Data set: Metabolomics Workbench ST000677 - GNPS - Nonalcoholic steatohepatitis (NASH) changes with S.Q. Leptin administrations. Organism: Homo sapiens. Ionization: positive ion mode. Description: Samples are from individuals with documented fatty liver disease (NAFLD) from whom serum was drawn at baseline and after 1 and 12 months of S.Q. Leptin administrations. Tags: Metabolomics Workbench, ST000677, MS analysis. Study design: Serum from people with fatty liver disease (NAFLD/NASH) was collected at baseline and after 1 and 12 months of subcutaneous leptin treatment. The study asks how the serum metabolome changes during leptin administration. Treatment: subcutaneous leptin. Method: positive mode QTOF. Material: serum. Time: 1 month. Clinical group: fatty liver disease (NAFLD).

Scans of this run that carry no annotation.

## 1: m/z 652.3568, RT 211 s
88.1114 (130), 261.1028 (30), 261.1152 (36), 262.1346 (12), 279.2218 (8), 592.3748 (18), 592.4006 (12), 635.3792 (117), 635.5428 (12), 652.3590 (999)

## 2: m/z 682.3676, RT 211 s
119.0859 (331), 307.1188 (185), 413.2791 (107), 531.2783 (395), 600.4083 (194), 622.3649 (329), 622.4424 (494), 637.3407 (999), 665.3192 (442), 665.3527 (953)

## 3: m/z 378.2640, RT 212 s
83.0887 (141), 100.1119 (999), 216.9515 (53), 256.9669 (184), 257.9620 (242), 343.3062 (391), 361.2083 (183), 361.3005 (46), 361.3414 (160), 378.2628 (688)

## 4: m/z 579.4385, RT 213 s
301.1410 (999), 543.4796 (38), 561.4898 (188), 579.4332 (656)

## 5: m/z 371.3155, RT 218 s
59.0621 (367), 111.0435 (156), 129.0541 (564), 147.0659 (168), 166.9507 (137), 241.1801 (177), 259.1883 (286), 268.9785 (373), 354.3430 (233), 371.3180 (999)

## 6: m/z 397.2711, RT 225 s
119.0268 (360), 119.0879 (344), 155.0325 (715), 173.0430 (573), 285.1649 (999), 323.2337 (293), 337.2408 (882), 337.2552 (213), 345.3183 (223), 379.3318 (234)

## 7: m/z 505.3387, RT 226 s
59.0612 (999), 133.0878 (285), 149.0292 (140), 150.0265 (65), 328.2973 (144), 381.2985 (241), 447.3815 (373), 469.3947 (115), 487.3875 (233), 488.3034 (370)

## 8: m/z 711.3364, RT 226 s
59.0611 (48), 59.0669 (21), 266.9779 (116), 433.3723 (9), 591.3835 (10), 651.3431 (194), 666.3867 (66), 694.3369 (45), 711.3413 (999)

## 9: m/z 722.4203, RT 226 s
88.1117 (86), 177.1076 (25), 579.3499 (18), 659.3661 (19), 704.1787 (26), 705.2297 (7), 705.3796 (20), 705.4760 (82), 705.5022 (10), 722.4272 (999)

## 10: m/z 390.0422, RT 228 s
88.1142 (261), 149.0231 (757), 223.2061 (473), 348.9872 (374), 349.0542 (736), 355.2475 (353), 355.2852 (999), 372.3131 (362), 373.2579 (362), 373.3248 (487)

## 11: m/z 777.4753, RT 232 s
179.1060 (78), 219.1742 (431), 468.2211 (49), 524.2749 (208), 592.2611 (75), 648.3323 (382), 686.3798 (74), 704.3902 (171), 742.4424 (95), 777.4824 (999)

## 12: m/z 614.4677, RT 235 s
177.0909 (236), 263.2347 (31), 281.2466 (126), 299.2587 (36), 317.2687 (111), 336.1306 (29), 415.2337 (70), 579.5002 (80), 597.5090 (125), 614.4650 (999)

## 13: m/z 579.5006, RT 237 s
301.1409 (999), 543.4792 (42), 561.4857 (207), 579.4963 (369)

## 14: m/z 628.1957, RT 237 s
223.0635 (222), 266.9993 (150), 281.0515 (166), 341.0197 (151), 355.0696 (808), 371.1008 (999), 429.0903 (148), 445.1198 (299), 593.1622 (90), 628.1934 (913)

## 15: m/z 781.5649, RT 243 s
184.0727 (764), 391.2790 (298), 391.3026 (417), 413.2600 (429), 503.4414 (271), 677.4333 (314), 721.4199 (999), 721.4468 (486), 737.4581 (327), 764.5380 (278)

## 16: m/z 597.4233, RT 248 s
219.1730 (18), 317.1773 (36), 516.4800 (39), 526.4666 (21), 544.4819 (95), 561.4861 (15), 562.4902 (276), 579.4882 (12), 580.4993 (152), 597.4305 (999)

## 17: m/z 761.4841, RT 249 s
179.1060 (33), 219.1742 (680), 688.3953 (35), 744.4592 (100), 761.4865 (999)

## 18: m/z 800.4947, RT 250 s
59.0628 (30), 149.0217 (36), 184.0721 (16), 280.1667 (16), 391.2846 (102), 392.2892 (176), 393.2925 (81), 756.4165 (15), 782.5682 (38), 800.4995 (999)

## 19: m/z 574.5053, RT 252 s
149.0220 (360), 205.0862 (251), 279.1581 (701), 401.4127 (59), 419.4258 (258), 437.4349 (630), 465.4315 (339), 521.4556 (118), 539.4641 (242), 557.4691 (999)

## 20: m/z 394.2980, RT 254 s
149.0214 (90), 150.0258 (138), 151.0269 (143), 152.0309 (47), 169.0363 (25), 264.1656 (14), 281.1633 (17), 282.1628 (22), 377.3251 (42), 394.3015 (999)

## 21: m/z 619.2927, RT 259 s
117.0101 (15), 339.2544 (14), 361.1570 (10), 417.2177 (10), 533.2267 (16), 563.2339 (29), 589.2852 (112), 619.2950 (999)

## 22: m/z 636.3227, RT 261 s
589.2867 (90), 619.2948 (999), 636.3229 (161)

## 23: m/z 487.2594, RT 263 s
83.0492 (31), 97.0766 (47), 133.0638 (13), 147.0791 (14), 171.1154 (34), 211.0499 (16), 323.1780 (31), 353.1867 (247), 427.2828 (12), 487.2612 (999)

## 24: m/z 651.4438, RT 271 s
184.0715 (523), 198.0883 (735), 219.1763 (639), 261.1097 (675), 301.1420 (256), 416.2538 (999), 542.4673 (319), 634.4301 (267), 634.4968 (249), 634.5323 (286)

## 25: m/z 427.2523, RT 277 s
88.1149 (19), 164.9850 (104), 179.0003 (159), 180.9803 (25), 194.9900 (38), 247.0612 (121), 263.0663 (24), 329.1338 (50), 383.1736 (32), 427.2498 (999)

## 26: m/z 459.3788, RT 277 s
223.0601 (56), 279.1165 (91), 301.1435 (200), 305.2410 (81), 336.1741 (72), 406.4100 (57), 417.1572 (95), 418.1545 (87), 418.1740 (62), 459.3813 (999)

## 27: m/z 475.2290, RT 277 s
147.0193 (71), 361.0968 (32), 362.0997 (38), 363.1044 (69), 417.1624 (102), 418.1594 (326), 419.1664 (999), 475.2249 (728)

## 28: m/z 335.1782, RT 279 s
128.9548 (52), 149.0211 (90), 159.0812 (59), 223.0600 (61), 243.1733 (89), 271.2101 (290), 279.1206 (127), 281.1268 (47), 283.1461 (95), 335.1765 (999)

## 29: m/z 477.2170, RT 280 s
215.1425 (83), 223.0514 (112), 243.1749 (34), 271.2045 (151), 279.1139 (254), 305.0328 (119), 335.1776 (488), 361.0970 (340), 417.1602 (999), 477.2192 (96)

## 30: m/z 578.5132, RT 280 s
279.2345 (33), 481.0855 (46), 522.1001 (32), 525.4660 (88), 543.4818 (233), 561.4843 (999), 578.5154 (481)

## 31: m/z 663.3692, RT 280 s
59.0615 (34), 509.1857 (99), 551.3218 (50), 603.4369 (31), 605.3079 (45), 621.2930 (35), 621.3149 (102), 627.4392 (28), 643.3038 (81), 663.3657 (999)

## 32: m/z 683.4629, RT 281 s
510.1890 (79), 511.1926 (120), 566.2493 (62), 567.2531 (139), 621.3135 (61), 622.3154 (161), 623.3173 (999), 683.4624 (592)

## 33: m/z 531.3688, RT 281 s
59.0614 (119), 59.0715 (20), 106.0743 (16), 119.0903 (6), 471.1458 (57), 531.3676 (999)

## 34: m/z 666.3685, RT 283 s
453.1242 (29), 509.1858 (111), 565.2462 (102), 621.3116 (951), 666.3687 (999)

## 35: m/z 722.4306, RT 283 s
102.1281 (297), 509.1849 (74), 565.2467 (63), 621.3105 (999), 722.4238 (859)

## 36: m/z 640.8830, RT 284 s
454.1263 (42), 455.1285 (54), 510.1881 (112), 511.1920 (242), 512.1934 (54), 566.2512 (51), 567.2556 (200), 568.2565 (61), 623.3169 (999), 624.3206 (468)

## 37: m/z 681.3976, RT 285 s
223.0518 (53), 271.2063 (73), 279.1150 (78), 335.1775 (130), 453.1236 (122), 509.1857 (339), 565.2479 (429), 621.3101 (999), 622.3220 (59)

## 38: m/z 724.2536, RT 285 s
102.1288 (202), 103.1323 (78), 104.0709 (39), 510.1887 (66), 511.1945 (58), 621.3126 (149), 622.3162 (466), 623.3183 (999), 683.2314 (669), 724.2578 (314)

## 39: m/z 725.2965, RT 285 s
623.3196 (54), 624.3220 (86), 643.2922 (999), 684.2356 (124), 725.2948 (539)

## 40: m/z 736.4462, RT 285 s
116.1059 (17), 116.1430 (376), 184.0734 (15), 621.3057 (59), 621.3256 (26), 622.3051 (52), 623.3195 (135), 676.4325 (15), 719.5100 (20), 736.4404 (999)

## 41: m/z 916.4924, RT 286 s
509.1844 (65), 565.2502 (101), 621.3116 (999), 638.3376 (342), 916.4943 (74)

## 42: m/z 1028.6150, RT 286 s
509.1816 (31), 565.2478 (65), 621.3113 (999), 638.3383 (424), 1028.6118 (197)

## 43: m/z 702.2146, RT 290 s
281.0518 (91), 341.0183 (157), 355.0710 (350), 371.1013 (366), 429.0902 (283), 445.1205 (305), 643.2949 (177), 644.2966 (368), 667.1801 (93), 702.2153 (999)

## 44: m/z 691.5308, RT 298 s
184.0726 (98), 301.1405 (321), 413.2671 (999), 691.5406 (414)

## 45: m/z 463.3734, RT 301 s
137.0691 (75), 167.0751 (56), 177.0844 (76), 337.3563 (32), 342.0124 (64), 358.9673 (33), 403.3666 (81), 430.1026 (36), 445.3686 (375), 463.3754 (999)

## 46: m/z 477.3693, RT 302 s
59.0619 (999), 133.0880 (61), 222.0784 (79), 361.1003 (50), 403.3453 (80), 417.1717 (517), 442.3091 (83), 445.3571 (167), 459.3830 (142), 459.3974 (198)

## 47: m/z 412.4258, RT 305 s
59.0623 (496), 81.0781 (31), 88.1096 (43), 111.1192 (36), 223.2090 (34), 301.1405 (79), 395.3333 (45), 395.3914 (843), 412.4281 (999)

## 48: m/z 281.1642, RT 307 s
121.0283 (32), 122.0297 (39), 123.0321 (45), 149.0222 (704), 150.0258 (982), 151.0284 (999), 205.0876 (34), 206.0879 (106), 207.0926 (202), 281.1642 (292)

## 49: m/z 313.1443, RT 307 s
65.0402 (47), 91.0538 (719), 149.0228 (999), 205.0855 (367), 239.0660 (110), 296.2468 (39)

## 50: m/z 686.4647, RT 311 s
149.0223 (300), 167.0331 (65), 184.0727 (321), 205.0856 (87), 279.1578 (396), 391.2840 (999), 514.4594 (194), 638.4575 (409), 675.5445 (891), 686.4683 (134)

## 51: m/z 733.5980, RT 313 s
184.0727 (235), 675.5437 (999), 733.5963 (208)

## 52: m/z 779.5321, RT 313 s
184.0717 (26), 514.4604 (75), 638.4525 (205), 697.5256 (779), 779.5302 (999)

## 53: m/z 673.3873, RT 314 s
184.0710 (999), 283.2357 (222), 548.0430 (413), 615.2092 (874), 621.1625 (439)

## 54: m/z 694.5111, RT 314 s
415.2738 (21), 448.7801 (17), 474.4719 (51), 492.4807 (54), 579.5356 (519), 664.9846 (58), 694.5174 (999)

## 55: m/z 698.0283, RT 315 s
514.4598 (703), 515.4633 (177), 638.4545 (999), 639.4579 (351), 698.0306 (79)

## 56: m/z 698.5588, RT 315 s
514.4601 (120), 515.4642 (539), 638.4514 (161), 639.4587 (999)

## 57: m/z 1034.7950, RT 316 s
413.2642 (65), 414.2816 (58), 514.4650 (43), 638.4515 (126), 643.3239 (67), 644.2857 (163), 697.5263 (999), 698.5245 (40), 1034.7913 (690)

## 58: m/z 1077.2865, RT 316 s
638.4458 (139), 697.5273 (999), 1017.4741 (59), 1077.2855 (30)

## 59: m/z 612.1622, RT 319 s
207.0304 (136), 223.0627 (277), 281.0506 (814), 297.0818 (606), 299.0611 (97), 355.0687 (830), 371.0990 (97), 373.0722 (39), 595.1390 (303), 612.1656 (999)

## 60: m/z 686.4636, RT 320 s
149.0218 (260), 167.0335 (65), 205.0846 (86), 279.1585 (337), 391.2838 (999), 408.3099 (49), 686.4632 (222)

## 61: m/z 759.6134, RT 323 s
184.0727 (216), 701.5610 (999), 759.6062 (304)

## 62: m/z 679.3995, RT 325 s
59.0624 (49), 184.0726 (111), 185.0751 (21), 621.3475 (45), 679.3940 (999)

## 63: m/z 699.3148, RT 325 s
119.0857 (305), 120.0900 (68), 184.0720 (61), 386.3073 (74), 421.3328 (77), 516.4731 (220), 520.3704 (137), 640.4665 (613), 654.4448 (999), 699.3224 (69)

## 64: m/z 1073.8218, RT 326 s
540.4756 (40), 664.4691 (149), 723.5396 (999), 1073.8142 (676)

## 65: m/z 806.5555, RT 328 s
184.0719 (102), 541.4786 (10), 660.4717 (10), 661.4617 (87), 665.4774 (26), 723.5503 (16), 724.5457 (118), 747.4848 (15), 748.5499 (28), 806.5616 (999)

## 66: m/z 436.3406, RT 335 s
113.1287 (63), 149.0222 (414), 167.0322 (86), 261.0341 (71), 261.1432 (77), 279.1522 (32), 377.1520 (38), 391.2860 (622), 419.3155 (30), 436.3455 (999)

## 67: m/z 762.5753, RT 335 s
184.0728 (165), 621.4882 (88), 704.5209 (999), 745.5720 (34), 762.5812 (787)

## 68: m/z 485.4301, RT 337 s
59.0628 (258), 256.2585 (9), 256.2683 (17), 467.3490 (31), 468.4367 (8), 468.4588 (23), 485.4308 (999)

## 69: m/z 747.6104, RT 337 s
184.0721 (299), 689.5601 (999), 747.6085 (637)

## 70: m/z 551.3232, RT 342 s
327.0763 (90), 379.4160 (26), 383.1410 (224), 439.2042 (616), 495.2660 (445), 551.3281 (999)

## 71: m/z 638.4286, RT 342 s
88.1132 (56), 279.1187 (31), 335.1762 (35), 453.1232 (55), 509.1844 (195), 565.2491 (141), 621.3099 (999), 638.4345 (305)

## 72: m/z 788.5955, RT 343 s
184.0726 (118), 730.5396 (999), 788.5947 (343)

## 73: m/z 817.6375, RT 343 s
184.0724 (108), 219.1725 (135), 730.5366 (999), 744.4578 (76), 759.5820 (56)

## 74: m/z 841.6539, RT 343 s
184.0738 (131), 625.5027 (54), 625.5190 (30), 754.5363 (999), 754.5989 (40), 781.4951 (47), 782.5275 (47), 783.5687 (267), 783.6061 (79), 841.6635 (201)

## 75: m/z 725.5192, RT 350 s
542.4907 (550), 666.4847 (999)

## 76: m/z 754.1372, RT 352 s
184.0727 (999), 666.5037 (126), 667.4879 (114), 703.5687 (111), 703.5969 (95), 704.5937 (216), 705.5668 (134), 725.5620 (372), 726.5646 (295), 727.5663 (346)

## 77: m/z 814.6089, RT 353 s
184.0725 (103), 756.5535 (999), 814.6068 (278)

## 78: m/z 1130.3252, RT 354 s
184.0816 (299), 627.4954 (158), 627.5176 (394), 703.5693 (250), 703.5880 (167), 725.5538 (671), 725.5847 (998), 726.5689 (999), 727.5638 (170), 778.5662 (439)

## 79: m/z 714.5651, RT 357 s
184.0729 (333), 542.4880 (95), 573.4853 (999), 666.4853 (200), 703.5718 (662)

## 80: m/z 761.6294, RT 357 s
184.0728 (227), 703.5754 (999)

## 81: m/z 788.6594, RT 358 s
86.0975 (101), 184.0736 (417), 198.0920 (52), 647.5007 (999), 703.5729 (77), 717.5922 (90), 730.5421 (375), 780.5516 (100)

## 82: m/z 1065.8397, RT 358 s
184.0750 (109), 542.4943 (42), 666.4765 (85), 666.4982 (47), 703.5763 (999), 704.5803 (84), 725.5591 (659), 780.5468 (32), 1065.8492 (547)

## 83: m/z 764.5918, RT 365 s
184.0728 (187), 337.2744 (52), 579.5395 (42), 623.5052 (999), 706.5398 (885)

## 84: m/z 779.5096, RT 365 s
146.9814 (75), 184.0735 (80), 574.4917 (128), 595.4732 (147), 596.4756 (793), 719.4675 (125), 720.4670 (999)

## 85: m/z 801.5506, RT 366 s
184.0735 (313), 219.1737 (999), 502.3200 (96), 618.5200 (49), 742.5074 (105), 742.5450 (31), 784.5237 (167), 798.5527 (59), 798.5820 (46), 799.0018 (30)

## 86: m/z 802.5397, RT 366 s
184.0720 (53), 219.1745 (22), 220.1781 (13), 619.4719 (96), 743.4594 (117), 744.5577 (356), 802.5438 (999)

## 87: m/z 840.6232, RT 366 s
184.0724 (106), 782.5718 (999), 840.6248 (272)

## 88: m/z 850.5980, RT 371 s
184.0715 (92), 281.0511 (91), 341.0181 (98), 355.0701 (321), 371.1009 (253), 429.0894 (115), 445.1190 (153), 732.5504 (92), 815.2157 (121), 850.5966 (999)

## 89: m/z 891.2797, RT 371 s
184.0721 (206), 614.5571 (156), 752.0109 (158), 807.5565 (237), 820.5953 (212), 831.5244 (158), 832.5676 (490), 832.6007 (205), 833.5781 (999), 833.6381 (142)

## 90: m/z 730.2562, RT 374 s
184.0727 (999), 185.0781 (88), 712.5937 (31)

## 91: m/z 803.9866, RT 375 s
184.0732 (929), 185.0755 (118), 621.4861 (491), 745.4736 (605), 782.5731 (994), 783.5718 (999), 784.5630 (86), 784.5884 (163)

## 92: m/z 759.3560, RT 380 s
86.0975 (44), 124.9996 (95), 184.0726 (999), 184.9617 (46), 185.0750 (258), 496.3389 (33), 757.1532 (117)

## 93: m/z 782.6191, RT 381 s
86.0975 (37), 124.9998 (83), 184.0729 (999), 184.9621 (41), 496.3399 (67), 526.3297 (30), 780.0767 (174)

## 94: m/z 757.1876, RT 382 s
184.0728 (999), 185.0773 (79), 502.3342 (56), 754.5677 (37)

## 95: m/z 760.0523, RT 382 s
86.0977 (39), 125.0001 (94), 184.0730 (999), 185.0759 (353), 757.1528 (55)

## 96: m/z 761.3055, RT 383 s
124.9999 (39), 184.0733 (999), 185.0762 (392), 186.0775 (243), 759.1497 (38)

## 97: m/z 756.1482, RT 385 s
184.0735 (999), 185.0754 (44), 754.1408 (45)

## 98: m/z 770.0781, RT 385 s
184.0721 (454), 575.4993 (38), 580.5378 (180), 581.5429 (49), 597.4827 (111), 598.4917 (83), 721.4793 (137), 722.4803 (102), 758.5661 (999), 759.5703 (841)

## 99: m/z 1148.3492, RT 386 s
184.0709 (58), 597.4918 (55), 721.4787 (64), 758.5698 (849), 759.5713 (74), 780.5472 (999), 781.5618 (71)

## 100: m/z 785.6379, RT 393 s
86.0975 (45), 124.9995 (101), 184.0723 (999), 184.8562 (69), 184.9612 (60), 185.0745 (399), 496.3385 (34), 497.3427 (45), 602.5187 (35), 783.0837 (273)
